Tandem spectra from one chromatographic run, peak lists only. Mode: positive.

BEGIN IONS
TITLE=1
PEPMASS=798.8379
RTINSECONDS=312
594.3727 100
429.9354 67
512.3153 65
438.2745 59
475.2957 58
512.6547 56
475.9671 53
521.3259 51
438.9483 51
133.0842 50
586.3569 42
558.3452 42
466.9573 39
567.0187 38
503.9761 36
622.7373 36
520.9905 35
150.0918 33
END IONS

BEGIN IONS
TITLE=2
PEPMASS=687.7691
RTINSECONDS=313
355.8892 100
511.6580 80
364.2255 75
366.2276 73
438.2715 73
466.9521 69
310.6933 69
392.9109 67
401.2478 65
429.9318 64
511.3266 62
475.2909 60
520.9885 60
475.9585 55
521.3289 53
482.9772 51
540.0118 51
298.1875 51
END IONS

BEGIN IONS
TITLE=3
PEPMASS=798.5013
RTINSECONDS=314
438.2719 100
512.3173 94
512.6512 73
475.2937 72
566.0264 53
595.3686 53
150.0906 53
133.0841 49
466.9608 49
521.3218 48
549.6717 48
549.3388 47
594.3782 45
475.9615 44
520.9877 42
550.0129 42
558.0090 40
558.6858 39
END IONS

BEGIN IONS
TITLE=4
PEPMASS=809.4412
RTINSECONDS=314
809.4379 100
133.0848 19
806.9340 15
177.1108 15
807.4355 14
120.0796 12
437.2319 11
806.4314 10
613.3339 10
525.2855 9
229.1496 9
393.2077 8
479.2827 8
569.3091 8
516.2932 8
481.2574 8
487.9395 8
607.3616 7
END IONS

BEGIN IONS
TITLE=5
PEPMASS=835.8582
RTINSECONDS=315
429.9331 100
512.3172 82
832.4554 81
475.2965 80
512.6505 74
831.9513 71
466.9568 68
595.3622 64
587.0319 62
529.9907 54
558.0207 53
458.2838 52
632.3943 51
631.3984 49
631.0655 48
586.6959 47
586.3691 47
366.2268 46
END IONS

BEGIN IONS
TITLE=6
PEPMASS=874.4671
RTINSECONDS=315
159.0903 100
272.1706 37
233.1640 36
697.3976 33
583.3514 33
810.4789 26
437.2325 21
322.1515 20
273.1679 19
698.4002 16
584.3584 16
393.2103 16
150.0945 15
476.2878 14
385.2569 14
261.1571 13
475.2976 13
133.0854 13
END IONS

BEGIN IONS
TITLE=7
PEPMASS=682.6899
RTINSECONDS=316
185.1633 100
120.0797 66
213.1585 41
110.0717 39
129.1019 38
171.1097 26
133.0864 25
209.0991 23
237.1223 22
242.1473 21
305.1537 19
238.1264 17
192.0656 17
217.1169 17
201.1207 17
229.1539 16
389.2152 15
438.2836 15
END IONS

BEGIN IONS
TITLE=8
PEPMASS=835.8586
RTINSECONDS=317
429.9351 100
475.2936 95
512.6524 90
466.9571 86
631.3995 79
549.6730 79
832.4618 73
550.0074 71
558.3411 61
366.2256 61
558.0115 61
438.2664 60
521.3229 60
549.3345 56
631.7307 55
632.3962 55
512.3156 53
632.0557 51
END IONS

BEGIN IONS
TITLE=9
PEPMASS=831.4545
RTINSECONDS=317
831.4547 100
133.0844 49
410.1690 36
512.3167 34
509.2349 32
120.0807 29
362.1709 25
429.9234 24
177.1107 24
510.2377 23
475.2941 22
828.9517 20
503.9810 20
612.3201 19
482.2593 19
263.1036 18
586.3550 18
828.4377 17
END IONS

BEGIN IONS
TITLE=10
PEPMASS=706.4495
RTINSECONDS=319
706.4498 100
133.0858 1
313.1662 1
229.1136 1
191.0804 1
151.0935 1
495.2484 1
120.0804 1
END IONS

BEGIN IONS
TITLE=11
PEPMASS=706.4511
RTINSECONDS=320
706.4518 100
133.0847 2
317.1128 1
136.0751 1
215.1363 1
195.1246 1
295.0910 1
159.0913 1
266.1857 1
393.2042 1
187.1472 1
263.1442 1
185.1297 1
255.1426 1
116.0709 1
198.0878 1
169.1329 1
243.1324 1
END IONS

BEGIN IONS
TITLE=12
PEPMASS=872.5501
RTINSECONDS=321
512.3190 100
549.3401 80
668.4280 70
150.0908 69
558.3485 63
668.0853 63
467.2915 58
668.7606 57
164.1044 54
429.9374 51
632.3942 47
419.2598 47
364.2199 45
176.1057 45
133.0861 45
640.0710 43
494.9736 43
520.9872 41
END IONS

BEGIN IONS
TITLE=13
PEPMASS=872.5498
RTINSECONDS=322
466.9559 100
549.3385 84
512.6525 77
549.6771 73
558.0085 73
623.3839 69
558.3403 65
640.0750 63
669.0818 63
512.3180 62
133.0837 61
177.1089 59
512.9844 55
586.6982 54
866.8839 54
429.9363 52
632.3978 51
383.9093 50
END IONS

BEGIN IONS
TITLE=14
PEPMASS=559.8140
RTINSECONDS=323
227.1752 100
130.0506 71
147.0759 64
248.1215 59
199.1790 53
326.2420 48
130.0633 46
256.1426 42
284.1384 42
159.0905 40
263.1359 33
136.0751 24
228.1794 23
170.0455 23
199.1415 23
233.1243 20
200.1803 20
385.1849 20
END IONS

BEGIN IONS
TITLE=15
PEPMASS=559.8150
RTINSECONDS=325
227.1749 100
130.0480 78
199.1794 74
136.0760 70
147.0752 65
326.2411 51
159.0903 51
171.1499 36
248.1236 31
531.2569 31
343.1640 29
284.1389 28
376.2225 25
213.1615 25
228.1755 25
256.1416 24
170.0437 24
129.0991 23
END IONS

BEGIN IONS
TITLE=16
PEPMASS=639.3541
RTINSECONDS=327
639.3538 100
175.1189 8
279.1096 8
136.0767 7
257.1153 7
539.2324 7
188.0668 6
426.1956 6
157.1315 6
464.2105 6
169.0953 6
244.1257 6
280.1467 6
130.0639 6
185.0853 6
120.0808 5
150.0605 5
171.1122 5
END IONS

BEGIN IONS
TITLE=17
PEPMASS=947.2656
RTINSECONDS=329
540.6742 100
512.3237 48
615.0483 44
632.7366 43
150.0895 41
408.3143 40
586.6973 39
512.9904 35
633.0674 35
503.9722 34
475.9758 32
549.6937 31
632.0640 31
660.7458 31
429.9325 31
420.9279 31
632.3961 31
176.1067 31
END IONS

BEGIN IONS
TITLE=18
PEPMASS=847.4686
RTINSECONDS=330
591.3295 100
229.1534 95
297.1924 66
183.1489 65
619.3226 60
847.4655 51
592.3279 50
472.2550 45
120.0796 45
620.3217 42
212.1037 40
325.1878 31
477.2495 29
267.1494 28
506.2392 27
335.2128 26
589.2963 26
409.1830 25
END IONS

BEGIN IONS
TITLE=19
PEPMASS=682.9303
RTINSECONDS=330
438.2669 100
405.7557 99
120.0802 87
129.1008 87
495.5513 84
98.0609 82
136.0758 81
324.2105 73
190.1253 72
401.2578 72
150.0941 71
466.9554 70
489.8262 70
392.9117 66
550.8473 66
159.0903 64
143.0845 62
242.1504 62
END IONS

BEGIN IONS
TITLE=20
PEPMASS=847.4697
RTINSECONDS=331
229.1543 100
472.2494 67
591.3254 63
335.2138 58
619.3248 58
847.4755 56
620.3254 55
325.1856 53
444.2561 48
297.1904 48
212.1041 47
120.0817 47
477.2551 46
183.1498 45
133.0831 43
316.1647 41
363.2051 41
478.2473 40
END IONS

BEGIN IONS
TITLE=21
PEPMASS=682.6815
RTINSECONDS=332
120.0812 100
150.0889 85
173.1303 81
392.9114 78
512.3177 76
133.0821 74
180.1028 72
245.1251 72
484.3064 69
427.2670 67
429.9320 67
130.0844 62
129.1027 62
182.0997 61
356.7227 61
558.3495 61
462.0450 60
393.2535 59
END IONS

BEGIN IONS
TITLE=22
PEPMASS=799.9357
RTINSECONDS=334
217.1176 100
171.1131 33
470.2611 23
357.1768 16
300.1575 15
143.1172 14
244.1272 13
572.3050 11
583.3467 11
229.1185 10
373.1725 10
288.1544 9
413.2394 9
399.2267 8
729.3771 8
226.1180 7
687.3344 7
442.2638 7
END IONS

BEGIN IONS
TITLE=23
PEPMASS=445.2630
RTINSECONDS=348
227.1749 100
199.1798 79
302.1486 66
188.0698 52
136.0757 46
213.1590 32
326.2429 28
159.0911 23
205.0960 22
171.1481 20
263.1380 19
185.1645 18
146.0605 17
199.1444 16
249.1599 11
200.1817 10
235.1432 9
303.1533 9
END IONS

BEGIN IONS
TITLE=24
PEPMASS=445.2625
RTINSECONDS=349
227.1746 100
199.1798 73
136.0758 57
302.1491 55
188.0696 47
326.2435 24
213.1603 23
205.0974 20
159.0909 17
185.1640 17
171.1493 16
130.0644 15
199.1442 13
263.1379 12
277.1504 11
228.1771 11
235.1431 10
200.1828 10
END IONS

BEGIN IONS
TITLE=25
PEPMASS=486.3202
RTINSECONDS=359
486.3206 100
468.3117 12
197.1291 7
367.2501 7
257.1261 6
170.1193 6
136.0782 6
234.1429 6
395.2128 6
161.1344 6
369.2477 6
255.2092 6
213.1213 5
377.2815 5
288.1388 5
422.3304 5
311.2014 5
410.3062 4
END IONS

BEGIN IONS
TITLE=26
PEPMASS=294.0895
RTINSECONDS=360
149.0147 100
220.0519 68
184.0756 33
222.0481 24
151.0113 24
179.0054 18
221.0542 18
150.0190 17
192.0594 17
185.0820 14
155.0895 13
116.0602 11
177.0117 10
175.1162 10
156.0825 10
250.0428 10
128.0469 9
190.0438 9
END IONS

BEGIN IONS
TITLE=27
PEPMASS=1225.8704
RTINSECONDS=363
373.2733 100
355.2632 33
374.2767 26
356.2661 8
375.2794 5
781.5604 3
782.5618 2
END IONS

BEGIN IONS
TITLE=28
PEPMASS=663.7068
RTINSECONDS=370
129.1025 100
229.1167 80
197.1279 58
214.1163 56
419.1909 56
575.3414 53
201.0892 48
183.1126 47
228.1337 47
375.2212 45
247.1272 45
432.2343 44
200.1370 44
311.1687 43
499.2826 40
301.1822 39
228.1728 39
647.3564 38
END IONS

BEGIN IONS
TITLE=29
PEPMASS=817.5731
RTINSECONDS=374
373.2690 100
355.2582 42
374.2728 26
356.2621 11
261.1822 8
247.1661 8
375.2761 4
337.2493 4
353.2411 3
161.1303 3
159.1155 2
389.2618 2
211.1451 2
207.1360 2
371.2519 2
END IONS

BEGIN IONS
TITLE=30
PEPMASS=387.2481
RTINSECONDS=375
353.2434 100
350.3021 75
371.2535 70
211.1448 66
225.1606 52
169.1008 51
368.3171 50
185.1290 47
223.1473 47
161.1310 43
385.3370 41
355.2585 41
335.2292 38
253.1879 35
157.1004 34
197.1316 34
175.1081 33
121.0971 33
END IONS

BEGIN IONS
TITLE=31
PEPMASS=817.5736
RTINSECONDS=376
373.2697 100
355.2583 33
374.2733 23
356.2593 12
229.1507 10
259.1663 9
389.2657 9
371.2520 8
474.3099 8
120.0764 8
527.3434 7
247.1663 7
357.2647 7
218.1009 6
298.1723 6
521.3956 6
516.2927 6
489.2194 6
END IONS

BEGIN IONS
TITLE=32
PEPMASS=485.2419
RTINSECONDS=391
485.2404 100
187.0950 18
219.0894 18
278.1381 17
224.0749 15
229.1555 15
219.1249 14
457.2070 14
126.0553 14
253.1919 13
447.2616 12
483.2287 12
192.0834 11
211.1465 11
271.2016 10
351.2278 10
412.0551 10
205.0974 10
END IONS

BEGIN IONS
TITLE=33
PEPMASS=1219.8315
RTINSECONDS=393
389.2731 100
353.2515 93
371.2611 85
390.2740 72
354.2527 62
335.2384 47
813.5549 42
814.5593 32
372.2628 31
271.1700 19
795.5428 17
407.2806 16
815.5604 11
336.2407 11
391.2761 9
796.5461 9
355.2566 8
245.1542 8
END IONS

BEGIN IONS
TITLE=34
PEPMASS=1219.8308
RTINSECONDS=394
389.2725 100
353.2510 88
371.2608 74
390.2740 49
407.2810 47
354.2529 43
813.5561 33
335.2386 30
814.5585 27
372.2627 22
271.1701 11
408.2838 9
795.5422 8
336.2412 7
815.5601 6
391.2761 6
245.1543 5
355.2567 5
END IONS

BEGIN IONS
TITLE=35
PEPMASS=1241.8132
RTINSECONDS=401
429.2640 100
430.2671 27
835.5393 17
447.2733 11
389.2700 9
836.5406 9
424.3088 8
425.3109 5
407.2798 5
431.2709 4
353.2495 3
448.2768 3
390.2738 3
837.5469 3
371.2603 3
408.2834 2
426.3142 2
629.3926 2
END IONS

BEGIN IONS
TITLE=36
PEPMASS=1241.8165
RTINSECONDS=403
429.2646 100
430.2679 27
835.5397 21
836.5430 13
447.2740 12
424.3074 11
389.2721 9
353.2505 9
425.3134 7
431.2695 6
390.2743 6
448.2807 4
407.2822 4
354.2524 4
371.2620 4
837.5491 4
408.2856 3
372.2631 2
END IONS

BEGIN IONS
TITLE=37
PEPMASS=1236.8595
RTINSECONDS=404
424.3091 100
389.2712 72
429.2643 60
353.2500 45
407.2824 33
371.2618 32
425.3116 32
390.2751 19
813.5584 16
835.5396 14
354.2547 13
629.3959 11
447.2749 8
814.5608 8
335.2386 7
372.2631 7
830.5859 7
408.2849 7
END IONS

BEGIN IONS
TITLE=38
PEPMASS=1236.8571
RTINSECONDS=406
424.3089 100
389.2710 87
429.2644 60
353.2496 50
407.2824 37
425.3114 33
371.2589 26
390.2751 25
813.5533 17
835.5378 16
354.2536 16
447.2752 11
408.2861 10
372.2632 10
814.5569 9
426.3132 7
430.2668 6
335.2400 6
END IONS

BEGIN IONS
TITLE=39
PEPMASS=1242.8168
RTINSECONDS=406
429.2645 100
430.2672 26
835.5378 21
447.2752 14
836.5399 9
431.2699 6
389.2706 5
837.5457 4
425.3120 4
424.3065 4
353.2490 3
448.2779 3
629.3885 3
371.2597 2
390.2764 2
372.2613 2
END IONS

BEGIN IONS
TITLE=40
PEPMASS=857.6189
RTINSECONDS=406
359.2609 100
341.2496 76
415.3249 34
323.2371 29
353.2489 28
360.2638 27
397.3127 21
371.2572 20
379.3003 19
342.2531 18
389.2722 16
377.2720 16
433.3354 11
378.2731 11
398.3188 11
335.2391 11
355.2658 11
451.3461 10
END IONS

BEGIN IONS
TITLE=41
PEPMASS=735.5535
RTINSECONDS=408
329.2809 100
330.2867 26
147.1144 10
129.1033 9
130.0863 8
311.2729 6
389.2686 5
161.1375 4
135.1152 4
353.2506 4
263.2448 4
287.1510 3
332.1607 3
518.3342 3
246.1517 3
429.2599 3
619.3466 3
211.1462 3
END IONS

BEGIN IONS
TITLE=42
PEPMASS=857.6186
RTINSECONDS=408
359.2589 100
353.2448 72
341.2471 61
323.2366 51
360.2659 44
389.2680 43
407.2763 39
415.3250 34
451.2252 32
451.2384 26
213.0972 25
371.2626 25
147.0786 24
433.3346 24
455.2687 24
448.1889 22
390.2768 21
397.3120 21
END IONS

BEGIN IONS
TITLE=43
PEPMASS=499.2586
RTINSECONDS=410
499.2578 100
233.1399 13
246.1480 11
238.0862 11
187.0986 8
471.2265 7
425.2213 7
192.0790 6
218.1180 5
204.1019 5
233.1038 5
126.0544 4
247.1488 4
249.1375 3
188.1010 3
472.2305 3
279.1425 3
188.1420 3
END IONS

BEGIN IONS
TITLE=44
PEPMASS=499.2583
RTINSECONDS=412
499.2594 100
246.1489 16
238.0840 15
425.2184 12
126.0545 10
239.0877 9
233.1394 8
204.1018 8
187.0980 8
233.1039 8
471.2302 7
188.1440 7
385.3057 7
218.1163 6
249.1385 6
160.1082 6
338.2536 6
206.0574 5
END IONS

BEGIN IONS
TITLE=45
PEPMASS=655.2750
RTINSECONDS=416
655.2746 100
596.2587 10
165.0931 8
490.2354 8
124.0478 7
420.2290 7
166.0837 7
168.0757 7
373.2806 7
241.1644 7
163.0443 7
492.2575 6
171.0736 6
273.1422 6
536.3290 6
336.0903 6
624.2704 6
119.0906 6
END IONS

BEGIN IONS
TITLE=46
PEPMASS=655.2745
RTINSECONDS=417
655.2733 100
497.3067 18
543.2840 14
493.2858 14
295.1859 13
415.1592 13
363.0797 13
537.1625 12
129.1008 12
133.0855 12
454.2723 12
355.1266 12
430.2643 12
521.2228 12
429.2622 11
310.1900 11
351.2342 11
371.2543 11
END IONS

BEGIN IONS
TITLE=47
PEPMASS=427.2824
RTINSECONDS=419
412.0572 100
392.0519 23
413.0590 17
333.0831 16
371.2551 14
159.1190 10
286.0667 8
330.0593 7
411.2509 6
372.2614 6
332.0735 6
354.2457 6
143.0821 6
323.2249 6
105.0677 5
157.1350 5
95.0846 5
145.0959 5
END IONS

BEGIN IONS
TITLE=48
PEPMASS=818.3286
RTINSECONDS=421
371.2584 100
412.0563 54
373.2711 29
353.2469 27
372.2610 26
355.2618 16
335.2357 14
413.0587 9
354.2508 7
374.2755 6
356.2645 3
245.1523 3
336.2386 3
211.1472 2
229.1609 2
END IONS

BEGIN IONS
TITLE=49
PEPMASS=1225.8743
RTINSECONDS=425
373.2776 100
355.2665 87
374.2790 84
356.2679 58
817.5851 48
818.5891 34
391.2850 28
799.5736 27
800.5766 14
819.5895 13
375.2805 12
781.5623 8
337.2527 7
357.2697 6
392.2879 6
373.9097 6
782.5645 4
355.8820 3
END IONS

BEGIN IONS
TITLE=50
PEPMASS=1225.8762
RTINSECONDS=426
373.2777 100
355.2665 87
374.2791 85
356.2679 59
817.5854 49
818.5895 35
799.5735 32
391.2846 30
819.5898 14
800.5758 14
375.2805 13
781.5618 8
357.2697 7
392.2878 7
337.2531 6
373.9093 6
782.5644 4
801.5791 4
END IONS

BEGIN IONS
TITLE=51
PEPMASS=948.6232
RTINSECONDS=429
486.3038 100
504.3132 62
540.3361 45
522.3235 37
487.3072 34
337.2527 24
505.3185 17
150.0580 14
541.3398 13
132.1016 10
523.3267 10
488.3048 8
338.2567 7
319.2415 7
542.3409 6
506.3172 4
524.3270 3
541.3938 2
END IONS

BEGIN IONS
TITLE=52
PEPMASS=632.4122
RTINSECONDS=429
355.2632 100
465.2519 43
447.2416 39
356.2654 30
466.2561 16
373.2736 13
448.2456 12
483.2632 7
429.2329 6
245.1536 5
357.2703 5
374.2758 5
213.1633 4
337.2529 4
319.2417 3
227.1398 3
161.1315 3
430.2337 3
END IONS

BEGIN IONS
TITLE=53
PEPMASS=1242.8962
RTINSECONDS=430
373.2739 100
426.3215 86
355.2633 48
817.5825 42
374.2775 23
427.3236 21
431.2775 19
818.5868 19
356.2656 12
391.2832 10
855.5270 10
839.5627 6
819.5892 6
632.4121 6
799.5695 6
834.6080 5
856.5307 4
392.2879 4
END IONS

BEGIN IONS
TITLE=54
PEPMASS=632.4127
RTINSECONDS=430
355.2634 100
465.2526 41
447.2407 33
356.2665 28
373.2735 13
466.2559 12
448.2444 10
429.2302 8
483.2624 7
245.1536 6
374.2767 5
337.2534 4
159.1167 4
357.2696 3
484.2619 3
319.2381 3
259.1690 3
145.1005 3
END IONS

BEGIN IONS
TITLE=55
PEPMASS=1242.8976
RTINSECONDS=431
373.2741 100
426.3218 80
355.2635 52
817.5822 37
374.2773 23
427.3248 20
431.2771 19
818.5861 18
356.2662 12
391.2835 11
855.5297 8
632.4135 7
799.5720 6
632.9163 6
839.5649 6
834.6079 5
375.2786 4
800.5759 4
END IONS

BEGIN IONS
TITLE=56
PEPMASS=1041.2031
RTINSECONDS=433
355.2635 100
373.2733 78
855.5280 54
632.4122 30
356.2670 24
856.5349 23
632.9146 21
374.2764 18
623.4062 12
633.4185 10
623.9086 9
633.2543 9
857.5375 9
817.5848 8
838.5175 8
465.2496 7
419.2589 7
837.5195 6
END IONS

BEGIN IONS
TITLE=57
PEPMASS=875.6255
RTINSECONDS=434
413.3055 100
431.3158 66
355.2634 32
414.3086 25
373.2737 21
432.3187 17
356.2668 8
395.2939 6
374.2786 5
415.3106 4
449.3240 3
417.3360 3
433.3212 3
399.3251 3
253.1944 2
157.0865 2
END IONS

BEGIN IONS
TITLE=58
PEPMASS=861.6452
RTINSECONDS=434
399.3262 100
417.3361 81
381.3148 44
355.2638 35
400.3278 28
418.3398 24
373.2737 21
382.3187 13
356.2655 8
435.3474 7
414.3000 6
401.3320 6
363.3040 6
374.2759 5
419.3417 4
227.1787 3
255.2094 3
159.1163 3
END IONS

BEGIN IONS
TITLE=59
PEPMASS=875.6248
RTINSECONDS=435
413.3051 100
431.3155 63
355.2630 37
414.3087 26
373.2735 26
432.3183 19
356.2656 10
374.2758 8
395.2935 7
399.3237 7
417.3351 6
415.3122 5
433.3213 4
285.1849 4
470.3847 3
157.0862 3
381.3142 3
253.1943 3
END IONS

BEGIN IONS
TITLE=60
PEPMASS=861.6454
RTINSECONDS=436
399.3256 100
417.3362 79
381.3145 52
355.2628 43
400.3289 26
373.2730 25
418.3389 22
382.3186 19
356.2660 11
363.3030 8
435.3465 8
414.3006 7
374.2766 6
419.3421 4
255.2091 4
401.3313 4
253.1947 3
343.2611 3
END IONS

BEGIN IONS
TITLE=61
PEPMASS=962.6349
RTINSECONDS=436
536.3369 100
554.3469 77
518.3257 48
537.3405 34
335.2371 27
555.3501 24
500.3153 21
166.0859 20
519.3278 17
336.2405 9
353.2469 8
120.0809 8
538.3422 8
490.3311 7
501.3192 6
556.3533 6
317.2257 5
472.3209 4
END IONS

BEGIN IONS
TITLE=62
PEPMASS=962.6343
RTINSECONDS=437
536.3362 100
554.3466 67
518.3262 47
537.3394 45
335.2372 28
166.0854 27
500.3140 25
555.3503 23
519.3279 20
353.2453 10
501.3165 8
317.2233 8
120.0804 7
538.3451 7
490.3266 6
556.3549 6
371.2590 5
472.3187 4
END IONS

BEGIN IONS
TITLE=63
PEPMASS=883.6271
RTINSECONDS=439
475.3393 100
476.3429 29
431.2778 16
477.3451 6
432.2798 6
355.2615 6
373.2736 4
344.2661 4
343.2625 4
418.3361 3
356.2656 3
883.6304 3
345.2682 2
END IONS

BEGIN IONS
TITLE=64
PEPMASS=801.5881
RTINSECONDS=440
355.2639 100
373.2740 33
356.2666 26
374.2774 8
337.2521 5
245.1531 4
357.2706 3
319.2414 2
END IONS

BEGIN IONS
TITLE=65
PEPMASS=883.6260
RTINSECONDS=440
475.3386 100
476.3423 32
431.2755 20
355.2638 12
373.2720 8
477.3470 5
432.2806 4
356.2682 3
883.6241 3
344.2653 3
343.2630 2
325.2527 2
493.3507 2
417.3390 2
381.3157 2
326.2550 2
END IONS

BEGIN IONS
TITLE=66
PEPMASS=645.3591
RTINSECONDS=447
271.0754 100
208.0434 72
339.2686 50
609.3404 29
182.0290 27
321.2570 23
340.2665 23
431.2803 22
225.0706 21
140.0166 18
272.0815 15
610.3402 15
140.0721 14
337.2327 13
257.1935 12
254.0486 12
239.1782 11
431.3179 11
END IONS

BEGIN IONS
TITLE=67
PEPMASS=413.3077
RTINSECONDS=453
413.3058 100
145.1008 93
339.2493 86
213.1679 66
255.2121 62
144.1025 59
161.1330 58
159.1183 57
147.1167 55
305.2134 55
107.0856 53
259.2060 48
411.2811 46
241.1957 45
105.0701 44
239.1790 44
121.1026 42
185.1316 42
END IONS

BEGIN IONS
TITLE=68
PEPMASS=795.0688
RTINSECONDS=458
203.1025 100
120.0800 52
136.0757 31
290.1351 29
185.1643 26
157.0990 16
569.3338 16
357.1809 13
213.1626 13
204.1068 12
277.1183 12
355.2614 11
468.3417 11
470.2551 11
272.1201 10
186.1668 10
251.1003 10
159.0916 10
END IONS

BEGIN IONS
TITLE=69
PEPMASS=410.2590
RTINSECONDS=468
355.2626 100
337.2542 41
373.2741 29
356.2668 27
159.1154 19
338.2563 18
319.2415 18
187.1503 13
199.1479 13
145.1022 12
207.1385 12
215.1766 11
241.1606 11
213.1653 11
185.1320 10
147.1181 10
173.1341 10
241.1898 10
END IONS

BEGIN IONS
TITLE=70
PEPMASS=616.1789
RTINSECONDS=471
616.1790 100
557.1647 40
558.1661 16
614.1816 7
555.1679 5
498.1500 4
559.1711 4
355.2644 3
373.2760 2
447.2423 2
556.1779 2
448.2428 2
543.1535 1
166.0884 1
497.1553 1
558.2314 1
337.2542 1
159.1147 1
END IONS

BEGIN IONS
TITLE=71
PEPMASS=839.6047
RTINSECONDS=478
395.2952 100
355.2635 75
373.2727 46
413.3060 44
431.3146 38
414.3081 36
313.2103 28
377.2822 25
396.2988 20
397.3036 19
391.2849 17
624.8724 16
356.2647 15
411.2834 15
287.2069 12
437.1945 12
415.3167 11
432.3189 10
END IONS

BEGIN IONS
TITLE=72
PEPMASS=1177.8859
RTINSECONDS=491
357.2836 100
358.2841 98
375.2908 45
339.2685 15
359.2856 14
376.2928 13
785.5933 11
393.2997 8
357.9005 8
786.5955 5
340.2717 4
275.2003 3
243.2103 3
749.5710 3
195.1376 3
215.1793 3
321.2578 3
189.1633 2
END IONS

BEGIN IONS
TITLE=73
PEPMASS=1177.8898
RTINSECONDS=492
357.2841 100
358.2848 100
375.2909 61
339.2684 26
359.2855 23
376.2928 20
357.9034 19
785.5944 17
393.3003 13
786.5973 8
275.2003 5
243.2105 5
340.2715 5
215.1788 5
175.1481 5
195.1377 5
749.5723 5
321.2573 4
END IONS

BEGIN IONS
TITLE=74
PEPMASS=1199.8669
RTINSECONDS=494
415.2824 100
416.2851 24
433.2920 13
357.2780 10
807.5721 4
358.2823 3
434.2948 3
417.2867 3
END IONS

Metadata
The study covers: Homo sapiens, Rattus norvegicus
Instrument: maXis
Preparation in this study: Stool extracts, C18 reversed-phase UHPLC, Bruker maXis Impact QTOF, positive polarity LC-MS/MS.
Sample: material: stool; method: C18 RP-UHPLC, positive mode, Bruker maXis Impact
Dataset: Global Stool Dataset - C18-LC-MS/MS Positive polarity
